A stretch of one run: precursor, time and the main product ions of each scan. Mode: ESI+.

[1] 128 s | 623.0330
(289.944, 6) (331.956, 13) (351.961, 10) (393.970, 22) (413.978, 13) (415.971, 11) (455.985, 19) (457.986, 6) (475.996, 20) (477.989, 37) (540.007, 100) (541.009, 14) (558.019, 33) (623.031, 95)

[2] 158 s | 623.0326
(289.944, 7) (331.954, 13) (351.959, 9) (393.968, 19) (413.973, 11) (415.973, 13) (455.987, 20) (457.983, 8) (475.989, 20) (477.989, 40) (540.007, 100) (541.010, 9) (558.016, 30) (623.034, 93)

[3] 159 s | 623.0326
(287.950, 7) (289.942, 7) (331.954, 13) (351.960, 10) (393.969, 25) (413.977, 19) (415.975, 14) (455.986, 20) (475.996, 28) (477.988, 41) (540.006, 100) (541.009, 11) (558.018, 33) (623.033, 87)

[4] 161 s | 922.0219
(146.072, 7) (181.099, 5) (247.063, 5) (301.070, 100) (302.048, 9) (302.081, 26) (303.051, 7) (303.078, 11) (319.091, 5) (586.766, 6) (595.925, 5) (602.007, 7) (643.986, 8) (922.014, 82)

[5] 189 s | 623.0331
(289.945, 9) (331.950, 16) (351.959, 10) (393.970, 28) (413.975, 15) (415.970, 16) (455.987, 23) (457.983, 7) (475.994, 31) (477.989, 44) (540.004, 100) (541.007, 13) (558.017, 41) (623.030, 93)

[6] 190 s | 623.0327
(289.941, 8) (331.956, 11) (351.959, 9) (393.970, 25) (413.977, 15) (415.972, 16) (455.989, 23) (457.986, 7) (475.993, 22) (477.990, 38) (540.006, 100) (541.010, 14) (558.016, 30) (623.032, 87)

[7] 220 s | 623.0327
(289.943, 7) (331.952, 11) (351.960, 9) (393.972, 26) (413.974, 16) (415.973, 16) (455.989, 24) (457.978, 6) (475.992, 19) (477.987, 38) (540.007, 100) (541.009, 11) (558.016, 30) (623.034, 77)

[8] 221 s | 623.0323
(289.941, 8) (331.953, 12) (351.959, 8) (393.970, 23) (413.975, 19) (415.973, 16) (455.983, 19) (457.987, 8) (475.991, 21) (477.988, 41) (540.007, 100) (541.005, 10) (558.016, 31) (623.031, 80)

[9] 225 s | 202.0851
(103.059, 4) (130.066, 27) (174.058, 100) (175.057, 17)

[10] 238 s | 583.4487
(129.089, 5) (142.933, 6) (163.127, 24) (164.127, 11) (222.111, 6) (271.191, 6) (395.108, 5) (411.100, 7) (429.223, 6) (487.285, 9) (502.378, 6) (505.273, 6) (558.007, 7) (583.443, 100)

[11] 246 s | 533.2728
(267.180, 22) (269.191, 29) (295.204, 18) (339.276, 16) (363.268, 30) (364.279, 16) (365.285, 19) (381.276, 92) (382.285, 20) (383.291, 26) (399.290, 100) (400.297, 24) (401.291, 25) (417.294, 53)

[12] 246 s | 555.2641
(383.287, 12) (439.279, 15) (440.290, 6) (455.310, 9) (457.290, 47) (458.293, 26) (459.311, 26) (475.304, 100) (476.308, 19) (477.321, 86) (478.313, 14) (525.181, 7) (537.231, 9) (553.300, 9)

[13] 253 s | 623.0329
(289.945, 9) (331.953, 16) (351.961, 10) (393.969, 25) (413.974, 15) (415.973, 14) (455.986, 26) (457.982, 8) (475.996, 28) (477.989, 42) (540.006, 100) (541.008, 10) (558.019, 34) (623.032, 82)

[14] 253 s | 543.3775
(123.057, 67) (159.118, 7) (213.161, 11) (253.191, 13) (281.232, 10) (367.297, 21) (442.298, 22) (443.309, 53) (444.287, 9) (444.325, 10) (460.318, 10) (461.315, 29) (462.329, 11) (543.381, 100)

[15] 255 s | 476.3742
(119.089, 5) (213.155, 4) (215.145, 4) (225.165, 4) (251.180, 6) (279.209, 5) (281.223, 10) (359.271, 8) (377.278, 25) (378.288, 5) (395.285, 5) (458.362, 7) (459.330, 4) (476.373, 100)

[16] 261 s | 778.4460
(367.298, 42) (368.300, 12) (385.308, 100) (386.312, 29) (403.318, 89) (404.322, 26) (405.327, 5) (421.328, 17) (422.332, 5) (439.339, 17) (440.343, 6) (465.265, 6) (483.275, 18) (484.279, 5)

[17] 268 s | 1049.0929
(385.308, 47) (403.319, 81) (421.328, 29) (439.340, 66) (443.313, 36) (483.277, 32) (541.281, 100) (542.285, 33) (877.680, 52) (878.681, 32) (957.634, 40) (958.640, 24) (979.618, 45) (980.623, 28)

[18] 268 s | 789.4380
(367.298, 33) (385.309, 81) (386.311, 22) (403.319, 77) (404.323, 25) (421.329, 22) (439.341, 31) (443.311, 100) (444.316, 25) (461.320, 67) (462.326, 20) (483.274, 15) (541.278, 47) (542.279, 12)

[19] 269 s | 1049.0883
(385.308, 54) (403.318, 85) (421.329, 34) (439.340, 58) (443.312, 36) (483.278, 31) (536.325, 29) (541.277, 100) (542.281, 33) (877.681, 45) (878.682, 31) (957.635, 44) (979.620, 47) (980.626, 29)

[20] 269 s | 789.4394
(367.298, 28) (385.307, 84) (386.311, 25) (403.319, 75) (404.323, 23) (421.330, 23) (439.340, 26) (443.311, 100) (444.315, 28) (461.322, 72) (462.329, 17) (483.272, 10) (541.280, 38) (542.283, 15)

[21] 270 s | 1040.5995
(367.298, 38) (368.301, 12) (385.308, 100) (386.312, 32) (403.319, 96) (404.322, 30) (421.329, 30) (422.334, 9) (439.340, 33) (440.343, 9) (483.276, 15) (877.678, 17) (878.680, 11) (957.638, 5)

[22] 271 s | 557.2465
(137.024, 3) (137.050, 11) (253.198, 4) (367.299, 4) (459.279, 7) (501.355, 9) (521.239, 3) (527.226, 6) (539.232, 21) (540.226, 6) (541.259, 4) (545.191, 4) (545.243, 4) (557.243, 100)

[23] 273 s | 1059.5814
(385.310, 19) (403.316, 20) (421.333, 9) (439.340, 14) (443.313, 39) (444.320, 12) (461.324, 26) (462.323, 9) (483.280, 10) (536.321, 16) (541.279, 100) (542.283, 26) (979.620, 35) (980.624, 17)

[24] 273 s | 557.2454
(184.074, 3) (385.293, 3) (443.320, 2) (459.276, 5) (477.301, 4) (501.346, 3) (521.236, 4) (527.056, 3) (527.223, 7) (539.157, 4) (539.236, 20) (540.238, 7) (541.236, 4) (557.245, 100)

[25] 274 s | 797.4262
(367.300, 26) (368.293, 16) (385.308, 100) (386.307, 23) (403.319, 71) (404.324, 23) (439.340, 17) (443.309, 70) (444.314, 19) (461.321, 68) (462.333, 19) (541.279, 41) (542.277, 17) (557.253, 19)

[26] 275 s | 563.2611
(142.940, 89) (159.122, 7) (173.118, 9) (227.178, 12) (253.199, 16) (295.233, 7) (393.309, 26) (394.317, 11) (411.323, 34) (429.340, 11) (443.311, 32) (444.320, 17) (561.238, 9) (563.260, 100)

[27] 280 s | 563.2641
(142.941, 100) (144.937, 11) (206.786, 8) (213.163, 10) (349.279, 8) (367.312, 11) (411.328, 14) (427.325, 12) (429.340, 15) (443.314, 48) (444.322, 11) (530.364, 9) (561.258, 13) (563.263, 84)

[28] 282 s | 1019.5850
(349.283, 6) (367.293, 20) (385.308, 100) (386.313, 29) (403.319, 61) (404.326, 15) (421.328, 5) (425.310, 5) (426.307, 4) (461.335, 5) (465.262, 36) (466.265, 10) (483.275, 34) (484.282, 11)

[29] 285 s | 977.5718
(337.287, 35) (338.291, 9) (355.298, 47) (356.300, 12) (373.307, 39) (374.311, 10) (391.318, 3) (435.255, 100) (436.258, 31) (437.256, 9) (453.266, 84) (454.269, 23) (455.266, 7) (817.660, 4)

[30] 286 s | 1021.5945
(337.289, 9) (355.296, 13) (373.309, 10) (399.324, 22) (400.328, 8) (417.334, 100) (418.337, 34) (435.255, 30) (435.344, 6) (436.259, 9) (453.266, 28) (454.267, 8) (479.280, 7) (497.291, 18)

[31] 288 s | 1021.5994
(337.287, 8) (355.299, 11) (373.308, 11) (385.311, 10) (399.324, 28) (400.328, 8) (403.321, 8) (417.336, 100) (418.339, 30) (435.256, 27) (453.267, 25) (454.266, 9) (479.279, 12) (497.293, 31)

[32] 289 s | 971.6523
(253.196, 6) (367.298, 42) (368.304, 10) (385.308, 100) (386.312, 27) (399.323, 15) (403.318, 61) (404.323, 17) (417.335, 26) (418.338, 7) (421.328, 16) (439.341, 15) (479.282, 11) (497.292, 16)

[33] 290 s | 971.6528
(129.094, 14) (351.303, 21) (367.296, 36) (369.316, 19) (385.308, 100) (386.306, 22) (399.326, 30) (403.323, 49) (404.327, 16) (417.337, 28) (421.331, 15) (439.343, 17) (449.271, 15) (497.281, 17)

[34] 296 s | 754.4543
(253.194, 5) (351.303, 91) (352.306, 27) (369.313, 97) (370.317, 30) (371.319, 4) (387.325, 34) (388.326, 9) (449.270, 92) (450.273, 30) (451.269, 8) (467.280, 100) (468.284, 30) (469.284, 10)

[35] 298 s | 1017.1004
(351.304, 27) (369.314, 69) (370.318, 19) (387.326, 51) (427.317, 77) (428.318, 23) (445.324, 20) (449.269, 33) (467.281, 100) (468.286, 32) (525.284, 34) (925.652, 16) (947.635, 20) (948.631, 16)

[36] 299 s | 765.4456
(351.303, 35) (352.305, 9) (369.315, 51) (370.318, 16) (387.327, 20) (427.317, 100) (428.321, 29) (445.326, 27) (446.332, 9) (449.270, 31) (450.274, 7) (467.280, 51) (468.279, 9) (469.284, 7)

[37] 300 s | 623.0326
(289.942, 7) (331.955, 13) (351.960, 10) (393.971, 23) (413.977, 17) (415.973, 16) (455.988, 22) (457.982, 8) (475.992, 22) (477.989, 41) (540.007, 100) (541.008, 13) (558.017, 38) (623.033, 95)

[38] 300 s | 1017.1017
(351.305, 29) (369.314, 77) (370.319, 19) (387.325, 60) (388.328, 16) (427.317, 88) (428.320, 30) (445.327, 31) (449.269, 33) (467.281, 100) (468.285, 30) (525.284, 42) (925.648, 17) (947.637, 16)

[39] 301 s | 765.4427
(351.303, 32) (352.308, 10) (369.311, 39) (370.317, 12) (385.308, 6) (387.327, 18) (427.315, 100) (428.318, 28) (445.323, 28) (446.329, 5) (449.274, 25) (450.279, 7) (467.282, 38) (468.277, 14)

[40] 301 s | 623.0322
(289.944, 8) (331.954, 11) (351.959, 9) (393.971, 23) (413.977, 17) (415.972, 14) (455.988, 21) (457.980, 6) (475.993, 25) (477.988, 39) (540.006, 99) (541.010, 12) (558.017, 34) (623.031, 100)

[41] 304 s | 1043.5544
(351.304, 24) (369.311, 38) (427.317, 63) (428.316, 21) (467.282, 20) (541.249, 66) (542.242, 21) (547.271, 20) (559.260, 100) (560.263, 35) (561.266, 17) (945.581, 31) (946.588, 21) (963.599, 13)

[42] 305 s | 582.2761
(351.305, 10) (427.324, 5) (461.286, 3) (505.235, 5) (523.246, 7) (541.088, 3) (541.247, 79) (542.251, 23) (543.253, 13) (559.150, 7) (559.261, 100) (560.265, 39) (561.267, 12) (577.250, 8)

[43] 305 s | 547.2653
(142.941, 100) (159.125, 7) (160.954, 8) (171.122, 5) (213.167, 6) (255.206, 5) (351.300, 8) (395.312, 6) (395.341, 10) (413.321, 8) (413.349, 12) (427.317, 27) (428.320, 6) (547.263, 21)

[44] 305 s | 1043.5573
(351.307, 19) (369.308, 24) (427.315, 69) (428.318, 22) (445.329, 26) (467.278, 15) (541.255, 59) (542.262, 21) (547.263, 19) (559.261, 100) (560.261, 32) (561.261, 18) (945.585, 42) (946.586, 19)

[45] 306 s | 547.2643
(142.941, 100) (144.937, 8) (159.113, 3) (160.950, 10) (255.210, 5) (351.306, 5) (369.316, 4) (395.339, 4) (399.327, 5) (413.334, 3) (427.318, 14) (428.316, 4) (445.315, 3) (547.263, 16)

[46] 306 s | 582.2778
(184.071, 7) (351.298, 6) (427.318, 5) (523.222, 6) (541.246, 72) (542.253, 24) (543.241, 12) (559.144, 7) (559.263, 100) (560.261, 35) (561.270, 9) (577.272, 7) (578.275, 4) (582.278, 7)

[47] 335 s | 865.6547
(351.303, 6) (369.313, 20) (370.318, 7) (385.310, 3) (386.312, 3) (387.323, 11) (388.328, 5) (443.312, 100) (444.315, 27) (445.326, 70) (446.331, 17) (461.320, 5) (463.337, 10) (464.338, 3)

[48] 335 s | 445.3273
(135.121, 1) (145.107, 1) (159.122, 2) (173.137, 2) (199.151, 1) (255.205, 1) (271.207, 1) (349.286, 3) (351.302, 1) (353.310, 1) (369.316, 1) (443.198, 1) (443.309, 47) (445.328, 100)

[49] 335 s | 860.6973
(351.303, 20) (367.298, 77) (368.303, 21) (369.312, 52) (370.318, 13) (385.309, 100) (386.313, 30) (387.323, 38) (403.319, 12) (421.328, 18) (438.355, 20) (441.297, 10) (443.312, 72) (444.312, 9)

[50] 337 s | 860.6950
(349.292, 11) (367.297, 82) (368.302, 21) (369.279, 45) (385.307, 100) (386.310, 26) (387.290, 53) (388.289, 14) (403.320, 16) (421.327, 14) (438.357, 22) (441.296, 18) (443.313, 97) (444.319, 15)

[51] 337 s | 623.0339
(331.950, 12) (351.961, 11) (353.953, 7) (393.971, 28) (413.977, 16) (415.975, 13) (455.987, 20) (457.983, 8) (475.994, 26) (477.989, 41) (540.007, 100) (541.008, 13) (558.019, 32) (623.030, 78)

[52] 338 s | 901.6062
(387.288, 7) (388.292, 4) (405.272, 4) (441.296, 6) (443.312, 100) (444.315, 30) (445.293, 54) (446.296, 13) (461.321, 8) (462.325, 4) (463.307, 4) (479.288, 28) (480.291, 7) (481.289, 10)

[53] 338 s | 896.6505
(367.298, 38) (369.278, 23) (385.309, 51) (386.309, 14) (387.287, 27) (403.275, 21) (421.288, 16) (438.355, 12) (441.296, 26) (443.312, 100) (444.316, 16) (445.292, 12) (459.306, 15) (479.289, 14)

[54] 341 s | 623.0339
(289.947, 8) (331.952, 16) (351.960, 10) (393.968, 25) (413.976, 16) (415.975, 15) (455.991, 25) (457.978, 8) (475.992, 23) (477.987, 43) (540.007, 100) (541.009, 13) (558.018, 41) (623.030, 88)

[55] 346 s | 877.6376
(349.286, 22) (351.302, 8) (367.298, 100) (368.301, 24) (369.311, 23) (385.309, 82) (386.309, 21) (387.320, 11) (403.274, 28) (404.278, 10) (421.289, 15) (443.313, 37) (444.314, 10) (457.327, 22)

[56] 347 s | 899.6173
(367.300, 9) (369.312, 8) (385.309, 9) (387.323, 6) (403.275, 5) (441.295, 15) (442.303, 5) (443.310, 100) (444.314, 22) (445.327, 10) (461.323, 5) (479.290, 27) (480.292, 8) (481.288, 8)

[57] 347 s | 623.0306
(289.942, 7) (331.957, 13) (351.962, 10) (393.967, 26) (413.978, 16) (415.974, 14) (455.989, 23) (457.975, 9) (475.992, 23) (477.989, 43) (540.005, 96) (541.004, 10) (558.015, 32) (623.032, 100)

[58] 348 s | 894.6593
(349.287, 27) (367.297, 90) (368.304, 18) (369.315, 21) (383.287, 18) (385.310, 100) (386.305, 39) (403.283, 39) (405.279, 26) (421.283, 36) (422.286, 23) (438.350, 21) (441.292, 55) (443.309, 83)

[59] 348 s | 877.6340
(367.294, 32) (369.310, 15) (385.314, 26) (403.274, 22) (441.299, 28) (443.312, 100) (444.317, 28) (445.327, 26) (455.309, 72) (456.313, 31) (457.323, 54) (458.328, 20) (459.295, 16) (461.323, 14)

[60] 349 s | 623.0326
(289.945, 8) (331.955, 12) (351.963, 8) (393.971, 26) (413.975, 20) (415.970, 15) (455.988, 24) (457.984, 6) (475.990, 22) (477.990, 44) (540.005, 100) (541.012, 14) (558.017, 35) (623.033, 88)

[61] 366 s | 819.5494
(139.110, 7) (178.086, 7) (184.076, 27) (374.242, 6) (381.278, 19) (387.326, 7) (399.286, 15) (421.145, 7) (421.270, 100) (422.213, 7) (422.273, 28) (423.257, 7) (423.297, 6) (563.239, 7)

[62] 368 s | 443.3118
(145.104, 9) (147.116, 4) (159.116, 4) (184.076, 4) (187.149, 4) (199.149, 5) (210.135, 4) (211.147, 4) (227.141, 4) (279.220, 4) (377.271, 4) (425.303, 4) (441.295, 5) (443.308, 100)

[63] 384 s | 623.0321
(184.076, 17) (289.943, 12) (331.951, 16) (351.958, 11) (393.969, 23) (413.976, 13) (415.971, 14) (455.990, 21) (475.987, 21) (477.986, 40) (540.006, 100) (541.009, 13) (558.019, 38) (623.030, 97)

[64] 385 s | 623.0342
(184.076, 10) (269.939, 10) (289.940, 9) (331.955, 10) (393.971, 21) (413.972, 14) (415.972, 15) (455.988, 19) (475.990, 28) (477.989, 50) (540.006, 100) (541.007, 13) (558.020, 33) (623.029, 84)

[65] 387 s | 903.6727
(377.229, 3) (377.281, 14) (378.287, 6) (395.287, 10) (396.299, 6) (413.300, 3) (414.310, 2) (459.347, 5) (467.312, 92) (468.313, 28) (469.316, 6) (485.322, 100) (486.327, 33) (487.334, 5)

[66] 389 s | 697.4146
(133.100, 2) (184.077, 6) (199.142, 1) (218.129, 2) (226.954, 2) (243.217, 2) (261.140, 1) (410.849, 1) (411.063, 2) (496.358, 2) (631.342, 2) (639.404, 6) (695.362, 2) (697.415, 100)

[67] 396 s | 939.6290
(253.198, 13) (271.208, 10) (349.289, 18) (367.298, 86) (368.303, 27) (385.307, 100) (386.313, 24) (403.321, 40) (404.325, 12) (769.605, 14) (787.630, 13) (805.637, 13) (823.640, 11) (859.665, 11)

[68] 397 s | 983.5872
(306.871, 2) (528.321, 2) (863.638, 2) (864.603, 2) (864.659, 3) (865.634, 2) (881.650, 3) (882.611, 3) (882.652, 4) (883.652, 2) (979.581, 2) (980.586, 2) (981.566, 2) (983.594, 100)

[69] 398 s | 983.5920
(443.317, 2) (863.571, 2) (863.637, 3) (864.643, 3) (865.635, 2) (881.652, 2) (882.606, 2) (882.650, 5) (962.609, 2) (978.560, 2) (980.527, 2) (980.586, 3) (981.567, 3) (983.590, 100)

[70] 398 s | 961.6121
(385.310, 8) (499.325, 5) (845.620, 6) (863.433, 5) (863.514, 8) (863.634, 60) (864.650, 40) (865.645, 16) (881.522, 10) (881.650, 100) (882.657, 56) (883.647, 16) (884.645, 5) (961.603, 12)

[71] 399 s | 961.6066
(367.292, 8) (385.294, 4) (863.453, 4) (863.636, 65) (864.499, 4) (864.641, 34) (865.657, 11) (881.450, 5) (881.654, 100) (882.494, 7) (882.653, 56) (883.537, 5) (883.667, 16) (961.594, 10)

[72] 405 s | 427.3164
(107.084, 1) (147.121, 1) (169.079, 1) (184.076, 1) (199.148, 1) (211.134, 1) (213.132, 1) (227.178, 2) (241.185, 2) (257.227, 1) (353.307, 1) (407.248, 2) (425.282, 2) (427.314, 100)

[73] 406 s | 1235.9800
(351.302, 7) (352.306, 3) (369.313, 20) (370.317, 12) (371.320, 3) (422.361, 8) (423.361, 4) (427.316, 100) (428.319, 28) (429.323, 4) (445.327, 17) (446.333, 5) (831.648, 13) (832.652, 8)

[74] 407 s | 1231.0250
(351.303, 32) (352.306, 10) (369.313, 100) (370.316, 29) (371.319, 3) (387.323, 3) (422.360, 40) (423.364, 12) (427.316, 50) (428.319, 5) (445.327, 9) (809.665, 11) (810.668, 6) (831.651, 7)

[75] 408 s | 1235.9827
(351.304, 7) (352.306, 3) (369.313, 22) (370.318, 11) (422.360, 7) (423.364, 4) (427.316, 100) (428.320, 30) (429.324, 5) (445.327, 18) (446.331, 5) (831.649, 13) (832.653, 8) (833.656, 2)

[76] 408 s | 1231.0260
(351.303, 24) (352.306, 8) (369.313, 100) (370.316, 27) (371.320, 4) (387.327, 3) (422.361, 38) (423.365, 10) (427.316, 48) (428.320, 5) (445.326, 8) (809.667, 10) (810.669, 6) (831.648, 6)

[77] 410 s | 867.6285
(351.306, 2) (369.313, 3) (389.278, 3) (427.316, 100) (428.320, 26) (429.323, 3) (445.327, 21) (446.332, 6) (463.293, 25) (464.297, 8) (465.291, 8) (466.292, 3) (481.304, 5) (483.304, 2)

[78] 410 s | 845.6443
(213.168, 7) (257.225, 9) (351.304, 67) (352.305, 17) (369.315, 60) (370.320, 15) (387.280, 100) (388.285, 30) (389.277, 29) (390.278, 7) (405.290, 38) (406.293, 9) (407.292, 13) (427.311, 7)

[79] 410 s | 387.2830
(107.089, 64) (133.103, 75) (135.119, 54) (145.104, 68) (147.118, 100) (159.118, 52) (161.136, 55) (173.133, 52) (187.148, 56) (213.165, 73) (215.181, 58) (227.180, 46) (255.212, 60) (351.301, 96)

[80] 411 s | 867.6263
(351.301, 4) (369.313, 3) (381.314, 3) (389.280, 3) (425.302, 2) (427.316, 100) (428.323, 25) (429.319, 5) (445.326, 21) (446.328, 5) (463.294, 23) (464.298, 6) (465.289, 8) (481.307, 4)

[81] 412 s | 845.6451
(257.224, 10) (351.301, 96) (352.309, 26) (369.313, 50) (370.312, 15) (387.278, 100) (388.283, 27) (389.276, 28) (390.278, 8) (405.292, 39) (406.286, 11) (407.286, 12) (427.320, 12) (443.298, 12)

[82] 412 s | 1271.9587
(351.304, 9) (369.311, 17) (370.320, 9) (422.358, 10) (427.317, 100) (428.320, 30) (429.321, 6) (445.326, 18) (463.294, 36) (464.295, 11) (465.289, 9) (867.615, 12) (868.629, 6) (869.620, 6)

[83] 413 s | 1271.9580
(369.312, 20) (370.317, 10) (407.284, 6) (422.360, 9) (427.317, 100) (428.318, 25) (445.328, 14) (463.294, 42) (464.298, 12) (465.293, 14) (481.303, 9) (831.653, 5) (867.618, 12) (868.633, 6)

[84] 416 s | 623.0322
(290.926, 8) (331.950, 15) (351.951, 9) (393.972, 16) (413.973, 13) (415.971, 16) (455.984, 18) (457.984, 10) (475.998, 28) (477.992, 37) (540.007, 100) (541.011, 13) (558.016, 39) (623.032, 100)

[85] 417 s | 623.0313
(245.939, 8) (289.945, 9) (331.952, 18) (351.961, 11) (393.971, 28) (413.975, 14) (415.969, 15) (455.985, 25) (475.993, 26) (477.989, 41) (540.005, 100) (541.001, 17) (558.016, 40) (623.032, 90)

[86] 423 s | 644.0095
(131.093, 4) (184.076, 4) (214.888, 4) (299.200, 5) (331.224, 100) (332.179, 7) (332.226, 15) (333.237, 9) (335.249, 13) (355.160, 4) (427.304, 8)

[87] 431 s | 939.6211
(215.180, 6) (253.196, 24) (254.201, 6) (271.204, 7) (283.240, 5) (367.235, 8) (367.303, 38) (368.300, 12) (385.310, 100) (386.306, 21) (403.318, 39) (404.316, 13) (421.316, 8) (823.655, 7)

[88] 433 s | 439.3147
(184.074, 8) (213.162, 5) (267.165, 5) (285.192, 6) (321.260, 5) (326.227, 5) (379.113, 5) (437.195, 9) (439.316, 100)

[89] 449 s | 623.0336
(289.946, 9) (291.940, 11) (331.949, 14) (351.953, 10) (393.972, 26) (413.970, 17) (415.964, 13) (455.993, 18) (476.000, 24) (477.989, 48) (540.005, 100) (541.010, 10) (558.018, 27) (623.034, 90)

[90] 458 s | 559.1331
(164.145, 4) (173.066, 5) (225.039, 5) (359.079, 5) (539.335, 8) (545.241, 5) (559.130, 100)

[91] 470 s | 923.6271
(349.281, 12) (351.305, 44) (352.304, 18) (367.296, 64) (368.305, 13) (369.315, 39) (385.310, 100) (386.308, 35) (387.326, 17) (403.317, 44) (404.317, 19) (449.270, 21) (807.659, 13) (922.023, 16)

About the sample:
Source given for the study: animalia
Instrument: maXis
Preparation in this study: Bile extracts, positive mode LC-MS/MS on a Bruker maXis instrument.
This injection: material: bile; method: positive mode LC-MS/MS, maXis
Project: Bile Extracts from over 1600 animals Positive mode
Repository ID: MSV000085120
